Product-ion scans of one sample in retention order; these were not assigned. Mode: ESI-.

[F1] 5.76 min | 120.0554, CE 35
#;mz;Height
1;120.055;999
2;61.987;211
3;79.029;48
4;65.013;27
5;59.950;19
6;75.914;18
7;72.094;18

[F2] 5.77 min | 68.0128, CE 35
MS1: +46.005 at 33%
#;mz;Height
1;68.013;999
2;50.002;376
3;65.997;17
4;63.021;14
5;50.055;13

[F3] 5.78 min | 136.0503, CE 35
#;mz;Height
1;136.051;999
2;109.941;888
3;65.013;742
4;106.039;638
5;77.013;585
6;98.888;540
7;109.039;499
8;61.987;492
9;116.990;457
10;63.961;426

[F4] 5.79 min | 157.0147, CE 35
#;mz;Height
1;157.015;999
2;93.053;569
3;130.040;183
4;90.970;156
5;92.049;145
6;115.029;62
7;65.013;60
8;79.980;59
9;74.993;49
10;78.972;46
11;89.013;36
12;91.029;26
13;93.959;18

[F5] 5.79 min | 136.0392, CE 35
#;mz;Height
1;63.961;999
2;136.040;671
3;67.029;561
4;109.941;525
5;61.987;469
6;66.034;423
7;109.039;395
8;92.121;381
9;67.003;356
10;80.082;356
11;52.908;351
12;50.929;339
13;95.909;334

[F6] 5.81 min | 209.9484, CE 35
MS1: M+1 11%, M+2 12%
#;mz;Height
1;61.987;999
2;209.948;491
3;141.000;36

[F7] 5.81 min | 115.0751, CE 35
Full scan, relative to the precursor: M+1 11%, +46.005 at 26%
#;mz;Height
1;115.075;999
2;71.049;229
3;59.013;184
4;73.040;131
5;71.013;69
6;97.028;47
7;67.970;42

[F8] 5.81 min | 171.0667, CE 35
#;mz;Height
1;171.066;999
2;96.959;488
3;144.055;446
4;79.956;302
5;65.013;288
6;105.044;265
7;130.040;198
8;89.013;197
9;127.075;165
10;127.112;150
11;83.049;139
12;124.890;99
13;59.013;94
14;159.183;82
15;153.091;76
16;70.993;76

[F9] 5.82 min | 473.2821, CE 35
#;mz;Height
1;473.282;999
2;205.159;66
3;457.252;35
4;61.987;11
5;146.964;11
6;203.981;8
7;76.921;8
8;101.054;8
9;329.244;7
10;325.756;7

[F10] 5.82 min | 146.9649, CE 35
#;mz;Height
1;61.987;999

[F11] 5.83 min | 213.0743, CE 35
#;mz;Height
1;213.078;999
2;64.969;201
3;149.115;117
4;63.961;92
5;147.100;78
6;142.004;47
7;141.000;39
8;93.053;32
9;92.049;26
10;136.043;26
11;157.015;22
12;137.046;16
13;156.011;15
14;65.968;15
15;148.112;14
16;146.096;9
17;66.965;7

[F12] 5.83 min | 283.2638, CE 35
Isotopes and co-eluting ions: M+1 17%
#;mz;Height
1;283.264;999

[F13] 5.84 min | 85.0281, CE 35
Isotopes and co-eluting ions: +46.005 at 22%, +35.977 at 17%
#;mz;Height
1;85.028;999
2;68.955;142

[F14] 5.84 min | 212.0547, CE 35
#;mz;Height
1;64.969;999
2;148.112;594
3;63.961;460
4;141.000;394
5;146.096;360
6;92.049;270
7;136.043;206
8;156.011;183
9;134.027;44
10;93.033;35

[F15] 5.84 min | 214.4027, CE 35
#;mz;Height
1;66.965;999
2;148.112;642
3;65.957;462
4;142.996;377
5;146.096;363
6;92.049;307
7;138.038;216
8;158.007;183
9;64.969;134
10;150.119;73
11;63.961;59
12;149.115;51
13;93.033;50

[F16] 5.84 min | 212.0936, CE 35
#;mz;Height
1;64.969;999
2;148.112;609
3;63.961;483
4;146.096;382
5;141.000;375
6;92.049;282
7;156.012;215
8;136.043;209
9;134.027;40
10;91.980;34

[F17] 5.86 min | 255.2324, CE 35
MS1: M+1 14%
#;mz;Height
1;255.233;999

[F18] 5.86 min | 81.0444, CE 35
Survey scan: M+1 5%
#;mz;Height
1;81.045;999
2;65.013;164
3;64.018;56

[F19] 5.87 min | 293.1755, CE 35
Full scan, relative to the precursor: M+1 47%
#;mz;Height
1;221.154;999
2;236.105;856
3;220.146;480
4;293.178;260
5;61.987;202
6;146.965;109
7;71.013;83
8;192.115;48

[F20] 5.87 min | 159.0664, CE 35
#;mz;Height
1;78.918;999
2;61.987;604
3;159.066;390
4;65.013;236
5;132.056;219
6;93.052;160
7;106.040;145
8;115.075;108
9;118.040;95
10;113.096;72
11;74.992;60
12;97.064;59
13;67.029;53
14;85.028;52
15;105.044;52
16;76.990;51
17;57.033;49
18;91.029;44

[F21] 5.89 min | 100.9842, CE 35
#;mz;Height
1;56.995;999
2;58.029;627
3;74.992;563
4;60.992;477
5;73.009;272
6;84.950;257
7;53.003;238
8;51.981;230
9;57.036;217

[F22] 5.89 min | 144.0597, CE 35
#;mz;Height
1;99.924;999
2;118.040;829
3;65.013;473
4;97.023;375
5;71.012;372
6;117.044;350
7;118.849;347
8;101.060;324

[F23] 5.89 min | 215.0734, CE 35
#;mz;Height
1;215.073;999
2;66.965;199
3;149.115;125
4;65.957;90
5;147.100;84
6;144.000;46
7;93.053;45
8;144.008;42
9;142.996;34
10;126.904;28
11;92.049;28
12;138.038;26
13;122.893;24
14;159.011;22
15;139.042;18
16;158.007;17
17;171.102;13
18;186.897;13

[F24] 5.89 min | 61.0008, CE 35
#;mz;Height
1;60.992;999

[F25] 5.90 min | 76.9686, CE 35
#;mz;Height
1;76.969;999
2;59.966;34
3;59.984;25

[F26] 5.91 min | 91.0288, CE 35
#;mz;Height
1;91.029;999
2;74.990;251
3;50.002;235
4;59.013;198
5;59.966;52
6;64.018;40
7;75.961;27
8;71.013;23
9;72.992;22
10;89.023;18
11;60.910;18
12;70.074;13

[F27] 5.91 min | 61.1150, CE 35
#;mz;Height
1;60.992;999

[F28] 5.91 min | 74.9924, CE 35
#;mz;Height
1;74.993;999
2;59.966;39

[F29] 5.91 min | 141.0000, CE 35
#;mz;Height
1;74.993;999
2;63.961;609
3;141.000;541
4;61.987;85

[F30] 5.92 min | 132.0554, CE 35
#;mz;Height
1;91.029;999
2;132.055;945
3;67.029;802
4;105.044;397
5;81.044;286
6;77.013;175
7;93.000;134
8;65.013;131
9;59.905;69

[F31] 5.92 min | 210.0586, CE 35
#;mz;Height
1;61.987;999
2;210.059;62
3;141.000;44
4;156.011;41

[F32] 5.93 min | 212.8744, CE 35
#;mz;Height
1;64.969;999
2;149.115;582
3;63.961;428
4;147.100;326
5;142.004;191
6;93.053;165
7;141.001;156
8;92.049;133
9;136.043;127
10;157.015;102
11;65.968;77
12;137.046;69
13;156.011;67

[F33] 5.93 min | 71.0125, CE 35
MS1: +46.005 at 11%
#;mz;Height
1;71.013;999
2;66.858;27
3;66.922;24
4;57.707;22
5;69.427;22
6;62.620;20
7;58.019;18

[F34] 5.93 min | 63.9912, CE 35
#;mz;Height
1;63.991;999

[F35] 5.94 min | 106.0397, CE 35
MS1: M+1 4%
#;mz;Height
1;106.040;999
2;65.013;144
3;64.018;102
4;59.995;32
5;77.091;7
6;51.898;6

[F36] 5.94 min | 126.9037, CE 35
#;mz;Height
1;126.904;999

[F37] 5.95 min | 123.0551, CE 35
#;mz;Height
1;123.055;999
2;81.045;949
3;82.029;273
4;64.018;236
5;60.992;149
6;89.077;123
7;73.059;121
8;76.046;114
9;66.983;109

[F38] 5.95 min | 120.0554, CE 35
#;mz;Height
1;120.056;999
2;61.987;154
3;79.029;38
4;65.013;33
5;103.919;27
6;105.032;23
7;93.944;22
8;76.070;21

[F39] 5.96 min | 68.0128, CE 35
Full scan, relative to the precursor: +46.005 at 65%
#;mz;Height
1;68.013;999
2;50.002;302
3;65.997;29
4;55.835;14
5;52.552;12
6;62.455;12
7;51.148;11
8;62.258;11

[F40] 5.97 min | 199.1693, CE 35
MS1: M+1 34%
#;mz;Height
1;199.170;999
2;61.987;97
3;126.926;36
4;180.943;31
5;172.062;30
6;167.208;29
7;130.896;26

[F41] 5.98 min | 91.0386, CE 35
#;mz;Height
1;50.002;999
2;59.013;884
3;74.989;793
4;65.013;218
5;64.018;190
6;59.966;148
7;71.013;144
8;75.961;118
9;72.992;78
10;89.023;72
11;85.899;49
12;72.998;47

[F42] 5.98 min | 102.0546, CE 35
#;mz;Height
1;102.055;999
2;61.987;826
3;73.028;589

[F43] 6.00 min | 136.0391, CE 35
#;mz;Height
1;92.049;999
2;63.961;778
3;136.039;751
4;109.941;719
5;65.013;600
6;61.987;595
7;118.040;528

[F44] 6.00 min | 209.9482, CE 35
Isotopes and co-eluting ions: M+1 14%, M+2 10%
#;mz;Height
1;61.987;999
2;209.948;510
3;141.000;68
4;156.011;56

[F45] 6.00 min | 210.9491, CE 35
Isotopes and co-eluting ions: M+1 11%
#;mz;Height
1;64.969;999
2;61.987;866
3;148.112;594
4;63.961;476
5;141.001;414
6;146.097;355
7;210.949;322
8;92.049;270
9;136.043;205
10;156.012;177
11;134.027;37
12;93.033;32

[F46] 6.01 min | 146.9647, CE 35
#;mz;Height
1;61.987;999

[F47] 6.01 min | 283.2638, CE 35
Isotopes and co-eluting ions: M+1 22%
#;mz;Height
1;283.264;999
2;216.148;13

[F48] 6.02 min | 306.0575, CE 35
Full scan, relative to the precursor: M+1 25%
#;mz;Height
1;61.987;999
2;221.266;46
3;220.935;39
4;221.255;36

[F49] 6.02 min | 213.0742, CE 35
#;mz;Height
1;213.078;999
2;64.969;214
3;149.115;126
4;63.961;107
5;147.100;81
6;142.004;47
7;141.000;36
8;92.049;33
9;93.053;32
10;136.043;26
11;157.015;22
12;137.046;20
13;156.011;19
14;148.112;15
15;65.968;14
16;146.097;10
17;66.965;9

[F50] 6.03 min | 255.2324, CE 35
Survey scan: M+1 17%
#;mz;Height
1;255.233;999

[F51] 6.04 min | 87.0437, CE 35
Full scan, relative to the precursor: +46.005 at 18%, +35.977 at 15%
#;mz;Height
1;87.044;999
2;75.876;49
3;83.078;42
4;76.081;40

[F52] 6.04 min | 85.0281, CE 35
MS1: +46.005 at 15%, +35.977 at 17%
#;mz;Height
1;85.028;999
2;68.955;151
3;72.956;88
4;59.906;86

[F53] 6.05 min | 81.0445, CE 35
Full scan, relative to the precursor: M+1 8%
#;mz;Height
1;81.045;999
2;65.013;171
3;64.018;55

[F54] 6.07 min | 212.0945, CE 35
#;mz;Height
1;64.969;999
2;148.112;628
3;63.961;462
4;141.000;435
5;146.096;363
6;92.049;279
7;136.043;223
8;156.011;193
9;93.033;38
10;134.027;33

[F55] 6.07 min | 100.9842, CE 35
#;mz;Height
1;56.995;999
2;58.029;597
3;74.993;589
4;60.992;318

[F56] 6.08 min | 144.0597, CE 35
#;mz;Height
1;99.924;999
2;99.067;973
3;65.013;801
4;86.063;622
5;71.044;595
6;78.021;512
7;80.114;499

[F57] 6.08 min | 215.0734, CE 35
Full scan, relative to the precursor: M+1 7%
#;mz;Height
1;215.073;999
2;66.965;210
3;149.115;109
4;65.957;98
5;147.100;71
6;144.008;54
7;144.000;49
8;93.053;35
9;142.996;35
10;92.049;29
11;159.011;23
12;138.038;23
13;139.042;22
14;126.904;21
15;158.007;16
16;122.893;16
17;186.897;13
18;64.969;7

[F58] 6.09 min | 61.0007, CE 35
#;mz;Height
1;60.992;999

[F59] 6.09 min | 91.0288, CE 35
#;mz;Height
1;91.029;999
2;59.013;460
3;74.990;450
4;50.002;179
5;59.966;85
6;75.961;70
7;72.992;47
8;71.012;43
9;58.005;43
10;89.023;39
11;64.018;32
12;72.937;22
13;50.071;20
14;65.013;20

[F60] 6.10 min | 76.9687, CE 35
#;mz;Height
1;76.969;999
2;59.966;33
3;59.984;24

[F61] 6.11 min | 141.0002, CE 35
#;mz;Height
1;74.993;999
2;63.961;389
3;141.001;368
4;66.987;62

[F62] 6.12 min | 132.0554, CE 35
#;mz;Height
1;91.029;999
2;132.056;890
3;67.029;678
4;105.045;393
5;81.045;244
6;93.000;183
7;77.013;165
8;65.013;156
9;84.101;85
10;84.098;76
11;69.986;64

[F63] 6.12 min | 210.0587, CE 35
#;mz;Height
1;61.987;999
2;210.059;162
3;141.000;113
4;156.011;105

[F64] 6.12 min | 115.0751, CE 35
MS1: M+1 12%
#;mz;Height
1;115.075;999
2;59.013;262
3;71.049;178
4;73.039;64
5;71.013;52
6;104.067;43
7;72.958;38
8;60.962;33

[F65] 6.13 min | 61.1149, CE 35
#;mz;Height
1;60.992;999

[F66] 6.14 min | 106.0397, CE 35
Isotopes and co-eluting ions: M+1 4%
#;mz;Height
1;106.040;999
2;65.013;153
3;64.018;95
4;59.995;36
5;79.029;11
6;54.996;5

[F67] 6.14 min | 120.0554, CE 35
#;mz;Height
1;120.055;999
2;61.987;115
3;79.029;57
4;65.013;27
5;103.919;27
6;69.947;23
7;65.997;22

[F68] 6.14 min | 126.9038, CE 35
#;mz;Height
1;126.904;999

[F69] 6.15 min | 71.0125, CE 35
#;mz;Height
1;71.013;999
2;50.973;42
3;66.864;41
4;56.784;40
5;64.184;35
6;61.966;33
7;55.976;32
8;59.199;32
9;52.876;29

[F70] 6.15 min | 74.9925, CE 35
#;mz;Height
1;74.992;999
2;59.966;42

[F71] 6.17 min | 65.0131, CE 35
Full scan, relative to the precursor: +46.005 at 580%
#;mz;Height
1;65.013;999
2;64.005;30
3;64.969;22
4;64.988;10
5;63.961;8

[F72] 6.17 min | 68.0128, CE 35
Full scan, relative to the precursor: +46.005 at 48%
#;mz;Height
1;68.013;999
2;50.002;353
3;50.655;19
4;57.091;18

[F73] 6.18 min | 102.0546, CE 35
#;mz;Height
1;102.055;999
2;61.987;819
3;73.028;744
4;58.923;81
5;81.006;76

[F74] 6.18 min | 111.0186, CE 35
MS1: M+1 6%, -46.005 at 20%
#;mz;Height
1;111.019;999
2;72.965;20
3;58.029;20
4;72.971;20
5;67.029;19
6;51.054;19

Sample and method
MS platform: Q Exactive
Study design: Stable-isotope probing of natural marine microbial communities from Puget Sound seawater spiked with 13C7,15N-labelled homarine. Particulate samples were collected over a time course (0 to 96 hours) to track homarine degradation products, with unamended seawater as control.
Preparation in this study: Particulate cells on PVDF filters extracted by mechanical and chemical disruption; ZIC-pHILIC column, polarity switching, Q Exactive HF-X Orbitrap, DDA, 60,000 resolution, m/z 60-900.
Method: HILIC negative mode DDA
Run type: pooled QC
Run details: material: Marine particulate matter
Project: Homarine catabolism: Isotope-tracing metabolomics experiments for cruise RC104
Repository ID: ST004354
